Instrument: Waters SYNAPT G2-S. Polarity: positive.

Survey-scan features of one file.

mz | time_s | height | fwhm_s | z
447.898 | 796 | 1.0e3 | 20 | -
761.562 | 796 | 1.0e3 | 20 | -
572.826 | 796 | 8.9e2 | 17 | -
614.805 | 796 | 8.5e2 | 12 | -
259.913 | 796 | 7.8e2 | 36 | -
740.747 | 796 | 7.5e2 | 20 | -
588.801 | 796 | 7.3e2 | 17 | -
380.895 | 796 | 6.8e2 | 17 | -
710.799 | 796 | 6.8e2 | 17 | -
488.868 | 796 | 6.6e2 | 32 | -
831.675 | 796 | 6.4e2 | 32 | -
787.571 | 796 | 5.9e2 | 20 | -
396.868 | 796 | 5.7e2 | 12 | -
354.892 | 796 | 5.1e2 | 25 | -
301.139 | 796 | 4.7e2 | 36 | -
733.532 | 796 | 4.3e2 | 32 | -
426.824 | 796 | 3.4e2 | 45 | -
705.516 | 796 | 3.3e2 | 40 | -
144.080 | 800 | 9.0e2 | 144 | -
189.112 | 800 | 8.7e2 | 43 | -
290.072 | 800 | 8.2e2 | 37 | -
118.065 | 800 | 3.7e2 | 32 | -
118.086 | 803 | 2.9e3 | 28 | -
247.164 | 803 | 2.5e3 | 12 | -
109.968 | 808 | 1.9e3 | 21 | -
122.963 | 808 | 1.8e3 | 16 | -
133.062 | 808 | 1.4e3 | 20 | -
130.957 | 808 | 1.2e3 | 16 | -
121.957 | 808 | 5.1e2 | 24 | -
206.885 | 808 | 3.4e2 | 48 | -
241.883 | 811 | 2.0e3 | 12 | -
197.915 | 811 | 1.3e3 | 13 | -
213.887 | 811 | 1.1e3 | 12 | -
230.888 | 816 | 1.7e3 | 24 | -
149.953 | 816 | 6.0e2 | 23 | -
138.958 | 816 | 5.4e2 | 23 | -
127.979 | 816 | 3.8e2 | 39 | -
111.968 | 819 | 1.5e3 | 36 | -
105.962 | 819 | 6.5e2 | 24 | -
160.963 | 819 | 5.5e2 | 23 | -
139.962 | 819 | 5.4e2 | 28 | -
112.979 | 819 | 3.5e2 | 44 | -
291.862 | 819 | 3.2e2 | 28 | -
191.939 | 824 | 2.7e3 | 52 | -
172.976 | 824 | 1.8e3 | 36 | -
135.991 | 824 | 1.0e3 | 31 | -
217.858 | 824 | 6.5e2 | 31 | -
115.978 | 824 | 6.3e2 | 23 | -
258.862 | 824 | 6.1e2 | 24 | -
173.929 | 824 | 5.5e2 | 32 | -
166.932 | 824 | 5.0e2 | 36 | -
102.012 | 824 | 4.5e2 | 60 | -
260.859 | 824 | 4.0e2 | 28 | -
311.834 | 824 | 3.2e2 | 32 | -
312.840 | 824 | 2.1e2 | 39 | -
158.960 | 828 | 3.1e3 | 43 | -
142.965 | 828 | 3.0e3 | 39 | -
167.916 | 828 | 2.9e3 | 51 | 1
262.855 | 828 | 2.4e3 | 36 | 1
131.950 | 828 | 2.0e3 | 36 | -
247.890 | 828 | 1.6e3 | 31 | -
275.886 | 828 | 1.3e3 | 43 | -
303.880 | 828 | 1.1e3 | 28 | -
392.813 | 828 | 8.1e2 | 20 | -
150.913 | 828 | 6.8e2 | 39 | -
246.860 | 828 | 6.8e2 | 32 | -
186.954 | 828 | 6.4e2 | 28 | -
367.822 | 828 | 6.3e2 | 28 | -
197.909 | 828 | 5.9e2 | 67 | -
453.779 | 828 | 5.6e2 | 15 | -
136.461 | 828 | 4.7e2 | 23 | -
396.787 | 828 | 4.7e2 | 60 | -
290.855 | 828 | 4.1e2 | 36 | -
280.863 | 828 | 3.9e2 | 16 | -
196.409 | 828 | 3.8e2 | 39 | -
202.894 | 828 | 3.6e2 | 31 | -
187.404 | 828 | 3.3e2 | 23 | -
408.781 | 828 | 3.2e2 | 23 | -
130.977 | 828 | 3.1e2 | 70 | -
246.907 | 828 | 2.6e2 | 15 | -
130.965 | 831 | 3.0e3 | 51 | -
114.970 | 831 | 2.5e3 | 39 | -
193.915 | 831 | 1.3e3 | 47 | -
124.955 | 831 | 1.2e3 | 41 | -
145.929 | 831 | 1.1e3 | 31 | -
411.751 | 831 | 1.0e3 | 28 | 1
276.882 | 831 | 9.6e2 | 39 | -
222.958 | 831 | 8.4e2 | 31 | -
234.860 | 831 | 8.1e2 | 28 | -
218.866 | 831 | 7.5e2 | 43 | -
149.906 | 831 | 7.4e2 | 39 | -
177.900 | 831 | 7.1e2 | 44 | -
219.896 | 831 | 6.9e2 | 44 | -
172.861 | 831 | 6.6e2 | 28 | -
392.808 | 831 | 6.2e2 | 23 | -
389.812 | 831 | 4.8e2 | 44 | -
367.827 | 831 | 4.0e2 | 52 | -
183.955 | 831 | 3.7e2 | 28 | -
325.865 | 831 | 3.7e2 | 44 | -
226.392 | 831 | 3.4e2 | 28 | -
326.861 | 831 | 3.4e2 | 36 | -
205.414 | 831 | 3.1e2 | 24 | -
140.970 | 831 | 1.8e2 | 31 | -
214.383 | 831 | 1.5e2 | 16 | -
201.885 | 836 | 1.4e3 | 51 | -
307.857 | 836 | 1.2e3 | 75 | -
101.939 | 836 | 1.2e3 | 36 | -
322.886 | 836 | 6.2e2 | 23 | -
188.936 | 836 | 5.9e2 | 43 | -
100.931 | 836 | 5.9e2 | 31 | -
131.961 | 836 | 4.5e2 | 36 | -
293.851 | 836 | 3.1e2 | 24 | -
194.936 | 836 | 3.0e2 | 47 | -
409.756 | 836 | 2.7e2 | 16 | -
240.894 | 836 | 2.4e2 | 31 | -
260.885 | 836 | 2.2e2 | 20 | -
255.942 | 839 | 4.4e2 | 43 | -
246.892 | 839 | 4.1e2 | 24 | -
185.927 | 839 | 3.5e2 | 39 | -
142.929 | 839 | 3.3e2 | 52 | -
216.931 | 839 | 3.1e2 | 47 | -
156.964 | 839 | 2.7e2 | 31 | -
173.868 | 839 | 2.6e2 | 31 | -
274.888 | 839 | 2.2e2 | 44 | -
113.951 | 839 | 1.8e2 | 47 | -
155.960 | 844 | 3.8e2 | 39 | -
183.922 | 844 | 3.2e2 | 39 | -
235.936 | 844 | 2.3e2 | 28 | -
252.827 | 844 | 2.2e2 | 28 | -
337.856 | 844 | 2.0e2 | 28 | -
206.946 | 844 | 1.9e2 | 36 | -
194.927 | 847 | 8.2e2 | 55 | -
192.920 | 847 | 4.9e2 | 20 | -
197.899 | 847 | 4.0e2 | 52 | -
275.873 | 847 | 3.3e2 | 43 | -
224.905 | 847 | 3.3e2 | 55 | -
347.851 | 847 | 3.0e2 | 28 | -
264.930 | 847 | 2.8e2 | 39 | -
314.825 | 847 | 2.0e2 | 28 | -
159.966 | 847 | 1.3e2 | 36 | -
210.939 | 852 | 3.7e2 | 52 | -
226.964 | 852 | 2.8e2 | 44 | -
178.910 | 852 | 1.9e2 | 20 | -
250.952 | 855 | 4.7e2 | 55 | -
270.912 | 855 | 3.7e2 | 40 | -
169.905 | 855 | 3.5e2 | 48 | -
291.859 | 855 | 2.7e2 | 32 | -
175.918 | 855 | 1.8e2 | 28 | -
227.936 | 855 | 1.6e2 | 16 | -
369.831 | 859 | 2.2e2 | 47 | -
263.896 | 859 | 2.1e2 | 28 | -
235.873 | 859 | 1.4e2 | 28 | -
280.092 | 863 | 1.9e2 | 28 | -
387.827 | 863 | 1.7e2 | 32 | -
220.935 | 863 | 1.5e2 | 31 | -
266.913 | 871 | 3.8e2 | 70 | -
288.103 | 871 | 2.6e2 | 21 | -
252.894 | 871 | 2.3e2 | 44 | -
153.919 | 871 | 1.9e2 | 48 | -
269.916 | 879 | 4.6e2 | 55 | -
